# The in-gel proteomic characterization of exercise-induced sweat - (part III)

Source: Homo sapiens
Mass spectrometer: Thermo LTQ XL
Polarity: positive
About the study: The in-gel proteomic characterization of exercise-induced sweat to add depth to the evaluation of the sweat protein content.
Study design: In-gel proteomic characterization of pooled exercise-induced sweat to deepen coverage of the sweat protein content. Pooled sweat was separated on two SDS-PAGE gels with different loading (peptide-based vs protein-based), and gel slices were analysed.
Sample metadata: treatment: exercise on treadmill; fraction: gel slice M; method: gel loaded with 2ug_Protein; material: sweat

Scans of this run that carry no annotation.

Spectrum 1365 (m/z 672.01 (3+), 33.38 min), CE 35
No.,Product m/z,height
1,295.11,0.16
2,394.46,0.12
3,498.20,0.12
4,507.49,0.14
5,526.28,0.16
6,542.85,0.35
7,608.20,0.12
8,626.58,0.14
9,636.38,0.14
10,637.43,0.14
11,653.38,0.68
12,654.30,1.00
13,655.23,0.38
14,663.20,0.23
15,711.99,0.33
16,801.51,0.44
17,859.57,0.15
18,886.71,0.20

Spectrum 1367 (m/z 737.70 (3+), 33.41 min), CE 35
No.,Product m/z,height
1,403.39,0.51
2,516.36,0.31
3,560.91,0.30
4,663.42,0.53
5,710.96,0.56
6,726.59,0.47
7,766.69,0.47
8,791.58,0.50
9,839.92,0.28
10,848.72,0.44
11,878.56,0.38
12,896.45,0.41
13,905.30,0.82
14,989.24,0.36
15,997.86,0.58
16,1024.45,0.44
17,1033.41,1.00
18,1091.63,0.33

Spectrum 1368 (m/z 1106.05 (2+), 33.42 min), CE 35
No.,Product m/z,height
1,664.47,0.34
2,779.51,0.45
3,878.54,0.72
4,956.83,0.51
5,991.63,0.53
6,1088.85,0.56
7,1091.64,1.00
8,1092.66,0.36
9,1220.68,0.66
10,1333.74,0.86
11,1334.85,0.47
12,1432.81,0.64
13,1433.95,0.35
14,1547.91,0.80
15,1548.91,0.64
16,1660.95,0.28
17,1775.02,0.27
18,1809.03,0.33

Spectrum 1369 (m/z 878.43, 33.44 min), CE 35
No.,Product m/z,height
1,480.24,0.06
2,551.31,0.11
3,650.48,0.07
4,664.42,0.11
5,666.42,0.06
6,692.48,0.08
7,741.47,0.07
8,747.41,0.06
9,761.45,0.16
10,763.55,0.08
11,765.36,0.59
12,779.43,0.13
13,832.74,0.08
14,833.61,0.15
15,843.53,0.15
16,850.53,0.63
17,860.57,0.75
18,861.50,1.00

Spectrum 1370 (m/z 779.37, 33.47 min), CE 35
No.,Product m/z,height
1,437.34,0.11
2,480.26,0.30
3,534.28,0.18
4,551.37,0.39
5,591.37,0.08
6,646.67,0.09
7,647.51,0.14
8,649.37,0.08
9,664.36,0.43
10,666.35,0.54
11,707.52,0.08
12,734.39,0.18
13,743.54,0.09
14,744.45,0.24
15,751.48,0.42
16,760.97,0.17
17,761.70,0.91
18,762.57,1.00

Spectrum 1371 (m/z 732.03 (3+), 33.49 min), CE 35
No.,Product m/z,height
1,535.84,0.14
2,536.57,0.12
3,553.08,0.13
4,663.52,0.14
5,670.69,0.14
6,688.20,0.40
7,694.20,1.00
8,714.63,0.14
9,715.48,0.14
10,766.67,0.17
11,878.49,0.34
12,991.68,0.26
13,992.40,0.22
14,1024.52,0.13
15,1040.94,0.14
16,1070.80,0.21
17,1071.78,0.14
18,1074.73,0.12

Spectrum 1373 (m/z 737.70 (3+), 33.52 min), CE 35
No.,Product m/z,height
1,403.26,0.54
2,561.02,0.38
3,663.46,0.50
4,711.12,0.86
5,726.50,0.70
6,766.69,0.49
7,774.99,0.41
8,791.53,0.48
9,848.67,0.35
10,878.57,0.46
11,896.76,0.49
12,905.28,1.00
13,962.27,0.38
14,997.88,0.60
15,1024.48,0.37
16,1033.07,0.50
17,1033.71,0.61
18,1091.64,0.38

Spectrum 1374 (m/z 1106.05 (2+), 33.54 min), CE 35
No.,Product m/z,height
1,664.54,0.37
2,779.43,0.48
3,878.58,0.68
4,957.19,0.30
5,991.66,0.60
6,1088.78,0.95
7,1089.69,0.33
8,1091.64,0.97
9,1092.63,0.38
10,1220.65,0.74
11,1221.79,0.30
12,1333.85,1.00
13,1334.90,0.49
14,1432.76,0.73
15,1547.91,0.74
16,1548.86,0.48
17,1661.06,0.32
18,1808.99,0.36

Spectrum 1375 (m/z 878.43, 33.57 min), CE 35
No.,Product m/z,height
1,551.36,0.14
2,664.62,0.11
3,692.50,0.09
4,741.47,0.07
5,747.46,0.07
6,749.54,0.08
7,761.50,0.15
8,763.54,0.08
9,765.36,0.64
10,779.52,0.15
11,832.73,0.08
12,833.57,0.16
13,842.57,0.08
14,843.57,0.16
15,850.52,0.63
16,859.74,0.10
17,860.56,0.83
18,861.51,1.00

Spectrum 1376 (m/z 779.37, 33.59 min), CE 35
No.,Product m/z,height
1,437.27,0.13
2,480.35,0.28
3,534.34,0.15
4,551.32,0.35
5,646.43,0.08
6,647.41,0.15
7,648.42,0.09
8,664.47,0.39
9,665.61,0.08
10,666.41,0.49
11,733.85,0.08
12,734.56,0.13
13,743.76,0.09
14,744.50,0.18
15,751.43,0.40
16,760.83,0.15
17,761.55,0.88
18,762.45,1.00

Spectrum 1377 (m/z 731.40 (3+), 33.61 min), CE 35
No.,Product m/z,height
1,536.04,0.41
2,553.19,0.18
3,670.71,0.24
4,688.16,0.80
5,693.66,0.84
6,694.37,1.00
7,713.37,0.23
8,714.45,0.19
9,719.83,0.17
10,770.26,0.19
11,878.08,0.25
12,878.91,0.32
13,983.08,0.16
14,991.60,0.30
15,992.20,0.47
16,1040.48,0.34
17,1070.73,0.51
18,1071.62,0.28

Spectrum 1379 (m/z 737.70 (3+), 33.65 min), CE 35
No.,Product m/z,height
1,403.30,0.55
2,561.03,0.38
3,663.45,0.45
4,710.94,0.51
5,726.42,0.63
6,766.72,0.46
7,791.57,0.42
8,839.84,0.31
9,848.63,0.36
10,878.59,0.39
11,896.77,0.47
12,905.23,0.93
13,962.27,0.33
14,991.68,0.29
15,997.80,0.50
16,1024.49,0.32
17,1033.42,1.00
18,1120.74,0.35

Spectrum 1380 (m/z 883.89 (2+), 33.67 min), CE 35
No.,Product m/z,height
1,419.32,0.22
2,605.42,0.07
3,662.40,0.28
4,749.40,1.00
5,774.34,0.10
6,853.29,0.07
7,860.73,0.06
8,862.48,0.30
9,865.26,0.06
10,866.19,0.44
11,975.61,0.10
12,982.44,0.07
13,1000.43,0.44
14,1018.50,0.19
15,1087.67,0.08
16,1105.42,0.08
17,1330.57,0.22
18,1348.59,0.15

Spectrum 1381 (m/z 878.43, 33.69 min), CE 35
No.,Product m/z,height
1,551.37,0.10
2,664.44,0.09
3,666.38,0.07
4,692.42,0.07
5,741.52,0.11
6,747.51,0.07
7,761.48,0.13
8,763.60,0.09
9,764.70,0.09
10,765.50,0.48
11,779.52,0.10
12,833.47,0.19
13,842.45,0.09
14,843.51,0.20
15,850.52,0.57
16,859.53,0.14
17,860.55,0.82
18,861.53,1.00

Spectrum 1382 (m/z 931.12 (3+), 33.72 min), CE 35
No.,Product m/z,height
1,858.89,0.03
2,864.73,1.00
3,912.80,0.05
4,1296.19,0.05
5,1296.80,0.04

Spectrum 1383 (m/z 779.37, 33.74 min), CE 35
No.,Product m/z,height
1,276.24,0.07
2,447.31,0.13
3,448.39,0.14
4,551.38,0.06
5,586.37,0.09
6,587.34,0.11
7,634.51,0.26
8,666.46,0.06
9,716.55,0.13
10,717.48,0.11
11,734.53,0.15
12,742.54,0.15
13,743.48,0.19
14,744.57,0.07
15,748.54,0.08
16,760.43,0.90
17,761.47,1.00
18,762.55,0.32

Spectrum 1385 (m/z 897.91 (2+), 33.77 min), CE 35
No.,Product m/z,height
1,447.33,0.20
2,633.48,0.12
3,690.47,0.37
4,774.35,0.07
5,777.56,1.00
6,869.51,0.06
7,871.22,0.05
8,872.56,0.06
9,880.21,0.25
10,887.47,0.05
11,982.54,0.07
12,1000.51,0.42
13,1003.70,0.13
14,1018.49,0.14
15,1087.56,0.11
16,1105.58,0.06
17,1330.65,0.14
18,1348.73,0.11

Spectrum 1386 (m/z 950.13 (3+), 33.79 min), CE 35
No.,Product m/z,height
1,715.41,0.03
2,819.02,0.03
3,877.48,0.04
4,883.55,1.00
5,919.12,0.07
6,928.14,0.03
7,931.49,0.05
8,932.17,0.08
9,934.95,0.04
10,1058.35,0.03
11,1324.57,0.07

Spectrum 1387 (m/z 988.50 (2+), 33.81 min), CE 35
No.,Product m/z,height
1,709.48,0.04
2,810.55,0.05
3,879.84,0.06
4,888.60,1.00
5,923.55,0.10
6,1022.62,0.03
7,1035.54,0.03

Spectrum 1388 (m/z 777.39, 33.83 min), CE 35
No.,Product m/z,height
1,276.22,0.11
2,390.33,0.08
3,447.35,0.26
4,568.36,0.06
5,585.53,0.07
6,586.42,0.11
7,603.28,0.06
8,633.42,0.33
9,690.46,0.07
10,698.43,0.08
11,715.41,0.14
12,716.54,0.10
13,733.61,0.10
14,741.47,0.16
15,742.49,0.16
16,747.52,0.08
17,759.45,1.00
18,760.46,0.70

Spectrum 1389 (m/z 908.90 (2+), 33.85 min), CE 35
No.,Product m/z,height
1,799.61,0.14
2,830.87,0.13
3,859.82,0.15
4,865.35,0.25
5,869.79,0.19
6,878.01,0.34
7,878.73,0.65
8,886.53,0.43
9,887.35,1.00
10,888.05,0.19
11,890.88,0.62
12,891.86,0.94
13,894.27,0.31
14,895.26,0.57
15,899.98,0.41
16,900.76,0.49
17,1541.76,0.16
18,1615.85,0.14

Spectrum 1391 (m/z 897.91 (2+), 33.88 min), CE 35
No.,Product m/z,height
1,447.46,0.21
2,633.41,0.11
3,690.51,0.37
4,759.48,0.06
5,774.42,0.08
6,777.51,1.00
7,869.46,0.07
8,872.54,0.07
9,879.98,0.17
10,880.60,0.09
11,982.48,0.06
12,1000.45,0.40
13,1003.71,0.13
14,1018.50,0.16
15,1087.58,0.12
16,1105.46,0.06
17,1330.67,0.12
18,1348.56,0.10

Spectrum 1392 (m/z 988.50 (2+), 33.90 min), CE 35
No.,Product m/z,height
1,709.52,0.04
2,810.47,0.04
3,880.16,0.05
4,888.82,1.00
5,923.55,0.07

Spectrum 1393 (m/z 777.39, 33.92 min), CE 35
No.,Product m/z,height
1,276.26,0.12
2,390.45,0.09
3,447.37,0.27
4,568.18,0.05
5,585.30,0.09
6,586.37,0.13
7,603.36,0.06
8,633.49,0.31
9,690.60,0.07
10,698.50,0.07
11,715.49,0.14
12,716.47,0.10
13,733.61,0.11
14,741.59,0.17
15,742.50,0.17
16,747.48,0.07
17,759.50,1.00
18,760.51,0.76

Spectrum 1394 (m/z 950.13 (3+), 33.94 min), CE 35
No.,Product m/z,height
1,883.72,1.00
2,1325.00,0.09

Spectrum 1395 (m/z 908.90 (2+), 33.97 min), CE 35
No.,Product m/z,height
1,859.42,0.13
2,865.41,0.17
3,869.31,0.13
4,873.50,0.19
5,877.98,0.40
6,878.82,0.50
7,886.26,0.20
8,887.03,0.52
9,887.82,0.47
10,890.46,0.32
11,891.49,1.00
12,892.52,0.14
13,893.98,0.14
14,894.96,0.43
15,895.85,0.24
16,900.00,0.40
17,900.87,0.41
18,1542.90,0.14

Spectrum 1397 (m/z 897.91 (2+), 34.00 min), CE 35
No.,Product m/z,height
1,447.37,0.19
2,633.42,0.13
3,690.52,0.37
4,759.53,0.05
5,774.40,0.07
6,777.52,1.00
7,869.51,0.06
8,872.61,0.06
9,880.23,0.26
10,982.60,0.06
11,1000.51,0.42
12,1003.69,0.12
13,1018.56,0.14
14,1087.51,0.11
15,1105.50,0.06
16,1144.58,0.05
17,1330.60,0.14
18,1348.60,0.11

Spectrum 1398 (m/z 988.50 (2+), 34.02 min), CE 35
No.,Product m/z,height
1,709.50,0.04
2,810.54,0.04
3,879.90,0.05
4,888.79,1.00
5,923.63,0.08

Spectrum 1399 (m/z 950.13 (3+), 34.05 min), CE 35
No.,Product m/z,height
1,883.75,1.00
2,1325.03,0.10

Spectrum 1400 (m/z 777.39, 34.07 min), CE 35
No.,Product m/z,height
1,276.19,0.09
2,390.23,0.09
3,447.37,0.31
4,568.35,0.08
5,585.35,0.10
6,586.45,0.15
7,603.34,0.07
8,633.44,0.38
9,698.48,0.08
10,715.48,0.18
11,716.51,0.13
12,733.47,0.16
13,741.41,0.18
14,742.45,0.23
15,747.47,0.08
16,758.88,0.21
17,759.55,1.00
18,760.51,0.79

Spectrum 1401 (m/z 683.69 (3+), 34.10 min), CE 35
No.,Product m/z,height
1,597.30,0.44
2,634.25,0.32
3,640.25,0.67
4,648.10,0.26
5,662.88,0.44
6,664.82,0.21
7,665.45,0.43
8,666.28,0.59
9,672.15,0.30
10,674.32,0.29
11,731.00,0.26
12,781.60,0.40
13,838.06,0.66
14,838.69,0.26
15,895.08,0.59
16,950.81,0.22
17,959.65,1.00
18,960.30,0.79

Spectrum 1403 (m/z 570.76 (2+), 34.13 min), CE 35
No.,Product m/z,height
1,198.96,0.23
2,227.02,0.31
3,296.06,0.08
4,441.30,0.05
5,552.27,0.14
6,553.25,0.14
7,561.84,0.15
8,562.60,0.09
9,700.39,0.15
10,716.50,0.06
11,847.40,0.32
12,848.53,0.10
13,914.59,1.00
14,915.64,0.37
15,966.45,0.05
16,994.46,0.24
17,995.52,0.10
18,1043.57,0.08

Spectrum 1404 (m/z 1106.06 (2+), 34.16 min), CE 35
No.,Product m/z,height
1,664.47,0.31
2,779.49,0.44
3,878.52,0.57
4,956.84,0.44
5,991.58,0.55
6,1069.59,0.33
7,1087.64,0.79
8,1088.81,0.88
9,1091.64,1.00
10,1092.71,0.35
11,1220.66,0.53
12,1221.80,0.31
13,1333.77,0.85
14,1432.83,0.67
15,1433.94,0.38
16,1547.84,0.77
17,1548.77,0.46
18,1808.91,0.30

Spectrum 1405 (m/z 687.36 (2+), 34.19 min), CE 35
No.,Product m/z,height
1,234.22,0.04
2,344.11,0.05
3,347.34,0.04
4,362.29,0.09
5,506.93,0.08
6,560.45,0.12
7,586.95,0.09
8,615.43,0.04
9,667.44,0.09
10,668.55,0.09
11,669.59,0.16
12,671.66,0.06
13,678.13,0.07
14,802.68,0.11
15,814.48,0.04
16,1012.67,1.00
17,1013.70,0.05
18,1140.72,0.06

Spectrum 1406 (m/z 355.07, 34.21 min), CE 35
No.,Product m/z,height
1,267.01,1.00
2,284.98,0.17
3,337.12,0.10
4,339.21,0.04

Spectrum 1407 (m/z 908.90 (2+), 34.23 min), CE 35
No.,Product m/z,height
1,799.62,0.17
2,831.31,0.20
3,865.47,0.39
4,869.56,0.32
5,876.26,0.23
6,877.24,0.20
7,877.99,0.23
8,878.63,0.46
9,881.50,0.32
10,882.39,0.20
11,886.32,0.43
12,887.30,1.00
13,890.41,0.71
14,891.09,0.39
15,891.73,0.64
16,894.24,0.34
17,895.27,0.43
18,900.29,0.49

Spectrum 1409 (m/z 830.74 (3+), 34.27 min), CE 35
No.,Product m/z,height
1,743.98,0.30
2,744.58,0.80
3,763.04,0.40
4,781.58,0.35
5,787.76,0.42
6,793.53,0.43
7,813.40,0.37
8,814.40,0.31
9,819.76,1.00
10,853.53,0.53
11,861.42,0.30
12,925.88,0.82
13,983.12,0.31
14,983.83,0.46
15,1047.98,0.53
16,1104.69,0.30
17,1105.42,0.68
18,1197.53,0.78

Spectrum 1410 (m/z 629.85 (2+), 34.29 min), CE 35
No.,Product m/z,height
1,357.19,0.35
2,474.21,0.26
3,500.36,0.20
4,505.90,0.26
5,553.45,0.65
6,557.30,0.71
7,562.40,0.89
8,571.31,1.00
9,587.29,0.22
10,611.54,0.25
11,612.16,0.40
12,654.35,0.27
13,688.45,0.27
14,767.46,0.50
15,785.65,0.45
16,1010.59,0.66
17,1028.53,0.52
18,1123.59,0.37

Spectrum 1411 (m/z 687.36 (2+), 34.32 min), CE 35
No.,Product m/z,height
1,362.12,0.12
2,507.02,0.09
3,560.35,0.07
4,572.35,0.05
5,586.82,0.08
6,655.71,0.12
7,664.32,0.05
8,664.93,0.11
9,665.54,0.13
10,667.44,0.07
11,668.61,0.12
12,669.41,0.17
13,670.16,0.05
14,677.56,0.08
15,678.72,0.06
16,802.59,0.10
17,1012.64,1.00
18,1140.49,0.06

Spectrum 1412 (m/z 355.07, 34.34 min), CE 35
No.,Product m/z,height
1,267.06,1.00
2,284.92,0.17
3,336.22,0.07
4,337.12,0.10
5,339.17,0.04

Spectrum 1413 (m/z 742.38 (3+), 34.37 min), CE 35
No.,Product m/z,height
1,417.24,0.42
2,530.55,0.29
3,677.54,0.67
4,711.10,0.93
5,724.46,0.70
6,725.43,1.00
7,731.12,0.57
8,766.44,0.45
9,775.06,0.28
10,805.51,0.44
11,848.45,0.33
12,878.49,0.32
13,991.71,0.28
14,997.79,0.35
15,1033.04,0.26
16,1033.80,0.27
17,1088.78,0.26
18,1120.64,0.32

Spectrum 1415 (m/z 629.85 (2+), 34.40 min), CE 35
No.,Product m/z,height
1,423.29,0.32
2,436.24,0.30
3,549.40,0.45
4,550.28,0.29
5,553.36,0.33
6,557.42,0.46
7,562.44,0.53
8,571.40,0.49
9,598.05,0.43
10,611.96,0.29
11,620.19,0.65
12,708.41,1.00
13,709.48,0.32
14,785.59,0.37
15,821.48,0.70
16,822.56,0.30
17,1010.52,0.34
18,1028.56,0.36

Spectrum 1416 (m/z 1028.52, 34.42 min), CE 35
No.,Product m/z,height
1,767.51,0.03
2,785.48,0.03
3,814.43,0.05
4,880.35,0.03
5,881.63,0.04
6,899.75,0.03
7,957.63,0.04
8,966.60,0.04
9,974.81,0.06
10,975.57,0.16
11,983.60,0.03
12,992.55,0.34
13,993.59,0.30
14,1010.57,1.00
15,1011.66,0.12

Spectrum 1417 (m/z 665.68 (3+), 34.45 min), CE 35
No.,Product m/z,height
1,367.33,0.04
2,395.23,0.06
3,528.49,0.11
4,551.32,0.05
5,555.29,0.04
6,585.06,0.04
7,631.17,0.05
8,647.31,0.08
9,648.37,0.17
10,649.48,0.06
11,653.83,0.04
12,656.54,0.06
13,712.14,0.52
14,783.79,0.04
15,792.18,1.00
16,848.65,0.04
17,877.07,0.10
18,877.70,0.05

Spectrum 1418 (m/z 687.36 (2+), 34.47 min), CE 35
No.,Product m/z,height
1,344.32,0.05
2,362.11,0.12
3,506.98,0.10
4,560.25,0.07
5,572.26,0.05
6,586.94,0.07
7,615.48,0.05
8,655.85,0.06
9,664.78,0.05
10,665.61,0.05
11,667.27,0.10
12,668.74,0.15
13,669.51,0.15
14,670.22,0.05
15,678.27,0.09
16,802.52,0.13
17,1012.71,1.00
18,1140.65,0.06

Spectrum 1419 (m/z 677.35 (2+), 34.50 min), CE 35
No.,Product m/z,height
1,517.83,0.23
2,563.92,0.55
3,575.46,1.00
4,579.31,0.34
5,609.89,0.32
6,618.95,0.52
7,627.87,0.17
8,654.43,0.24
9,658.42,0.27
10,659.09,0.25
11,659.81,0.33
12,667.45,0.20
13,668.35,0.36
14,775.53,0.16
15,822.46,0.18
16,921.58,0.30
17,989.61,0.28
18,1034.64,0.34

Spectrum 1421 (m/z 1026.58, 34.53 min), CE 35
No.,Product m/z,height
1,394.20,0.18
2,439.17,0.16
3,502.42,0.15
4,507.21,0.19
5,552.23,0.17
6,586.22,0.34
7,618.35,0.21
8,620.42,0.16
9,636.30,0.51
10,654.36,0.20
11,699.37,0.23
12,716.60,0.13
13,722.38,0.25
14,731.33,0.17
15,749.46,1.00
16,767.46,0.31
17,862.52,0.44
18,1008.65,0.28

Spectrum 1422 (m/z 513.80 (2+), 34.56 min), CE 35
No.,Product m/z,height
1,283.13,0.15
2,311.10,0.14
3,504.89,1.00
4,615.50,0.04
5,698.55,0.05
6,716.55,0.49

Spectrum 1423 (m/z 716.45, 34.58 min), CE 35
No.,Product m/z,height
1,215.07,0.23
2,260.25,0.17
3,326.29,0.13
4,344.14,0.86
5,373.28,0.37
6,412.32,0.15
7,421.25,0.18
8,429.33,0.27
9,439.26,0.45
10,457.15,1.00
11,484.41,0.15
12,502.41,0.44
13,525.35,0.15
14,542.30,0.18
15,552.32,0.46
16,570.40,0.22
17,672.40,0.22
18,698.47,0.24

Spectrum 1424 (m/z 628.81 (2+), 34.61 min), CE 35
No.,Product m/z,height
1,408.09,0.22
2,423.41,0.23
3,436.11,0.22
4,514.33,0.12
5,531.30,0.28
6,532.29,0.29
7,549.35,0.36
8,597.90,0.35
9,602.39,0.22
10,610.41,0.42
11,611.36,0.38
12,619.08,0.27
13,619.94,0.22
14,708.46,1.00
15,821.50,0.75
16,834.55,0.15
17,984.61,0.23
18,1098.67,0.16

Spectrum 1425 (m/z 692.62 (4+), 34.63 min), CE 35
No.,Product m/z,height
1,449.33,0.14
2,526.58,0.20
3,535.47,0.28
4,585.01,0.36
5,624.66,0.19
6,641.60,0.18
7,674.31,0.17
8,708.64,0.32
9,744.24,0.86
10,798.52,0.19
11,800.73,1.00
12,850.02,0.44
13,850.74,0.40
14,885.68,0.24
15,886.33,0.15
16,897.54,0.19
17,936.06,0.39
18,936.78,0.43

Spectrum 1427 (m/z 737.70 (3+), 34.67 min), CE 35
No.,Product m/z,height
1,403.36,0.70
2,516.35,0.37
3,663.54,0.60
4,711.04,0.97
5,726.62,0.63
6,766.58,0.56
7,774.93,0.41
8,791.51,0.61
9,848.69,0.54
10,878.54,0.49
11,896.41,0.61
12,905.25,1.00
13,962.35,0.40
14,991.66,0.36
15,997.87,0.72
16,1024.57,0.44
17,1033.35,0.97
18,1120.76,0.37

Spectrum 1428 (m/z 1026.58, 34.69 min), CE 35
No.,Product m/z,height
1,394.31,0.20
2,439.20,0.22
3,507.22,0.25
4,586.37,0.32
5,618.34,0.17
6,620.32,0.21
7,636.24,0.59
8,654.37,0.25
9,699.50,0.18
10,721.76,0.19
11,722.58,0.29
12,749.39,1.00
13,767.43,0.43
14,862.54,0.46
15,880.74,0.32
16,1007.56,0.21
17,1008.64,0.69
18,1009.26,0.19

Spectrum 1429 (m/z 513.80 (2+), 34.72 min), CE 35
No.,Product m/z,height
1,283.22,0.14
2,311.02,0.14
3,495.10,0.11
4,496.15,0.10
5,504.92,1.00
6,615.54,0.04
7,698.54,0.04
8,716.60,0.45

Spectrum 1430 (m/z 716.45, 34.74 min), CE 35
No.,Product m/z,height
1,344.29,0.43
2,373.23,0.29
3,429.40,0.19
4,439.39,0.50
5,457.39,1.00
6,502.51,0.28
7,552.28,0.53
8,570.49,0.20
9,602.25,0.20
10,651.95,0.38
11,672.69,0.21
12,684.70,0.24
13,698.00,0.41
14,698.64,0.40
15,701.31,0.21
16,703.66,0.20
17,706.81,0.42
18,707.78,0.18

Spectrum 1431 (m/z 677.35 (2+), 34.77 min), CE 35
No.,Product m/z,height
1,480.40,0.22
2,503.93,0.23
3,517.95,0.22
4,554.94,0.27
5,561.64,0.22
6,563.99,0.70
7,575.34,1.00
8,579.46,0.31
9,609.88,0.37
10,618.88,0.51
11,658.47,0.27
12,659.31,0.63
13,660.36,0.18
14,668.41,0.42
15,874.62,0.26
16,921.56,0.40
17,989.59,0.24
18,1034.68,0.40

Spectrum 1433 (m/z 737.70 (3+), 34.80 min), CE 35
No.,Product m/z,height
1,403.38,0.49
2,516.39,0.26
3,560.92,0.31
4,663.45,0.47
5,711.24,0.58
6,726.41,0.47
7,766.41,0.32
8,774.79,0.23
9,791.62,0.46
10,848.80,0.46
11,878.53,0.30
12,896.64,0.52
13,905.25,0.87
14,991.58,0.27
15,997.90,0.51
16,1024.81,0.41
17,1033.57,1.00
18,1120.63,0.26

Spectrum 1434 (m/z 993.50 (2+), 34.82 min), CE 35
No.,Product m/z,height
1,712.09,0.24
2,741.54,1.00
3,778.65,0.05
4,787.44,0.32
5,854.68,0.43
6,872.60,0.10
7,944.29,0.08
8,974.66,0.07
9,975.74,0.16
10,1015.28,0.12
11,1024.82,0.07
12,1033.34,0.05
13,1095.83,0.08
14,1114.45,0.21
15,1132.55,0.09
16,1227.48,0.15
17,1245.61,0.08
18,1573.92,0.05

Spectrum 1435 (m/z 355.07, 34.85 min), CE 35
No.,Product m/z,height
1,267.11,1.00
2,284.93,0.17
3,337.06,0.08
4,339.24,0.04

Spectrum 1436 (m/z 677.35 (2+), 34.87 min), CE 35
No.,Product m/z,height
1,480.28,0.22
2,517.87,0.17
3,564.04,0.74
4,575.55,1.00
5,579.45,0.29
6,609.84,0.23
7,613.67,0.15
8,619.07,0.52
9,627.87,0.16
10,658.44,0.20
11,659.40,0.55
12,660.27,0.17
13,668.29,0.36
14,822.57,0.17
15,874.64,0.18
16,921.59,0.27
17,989.70,0.25
18,1034.69,0.45
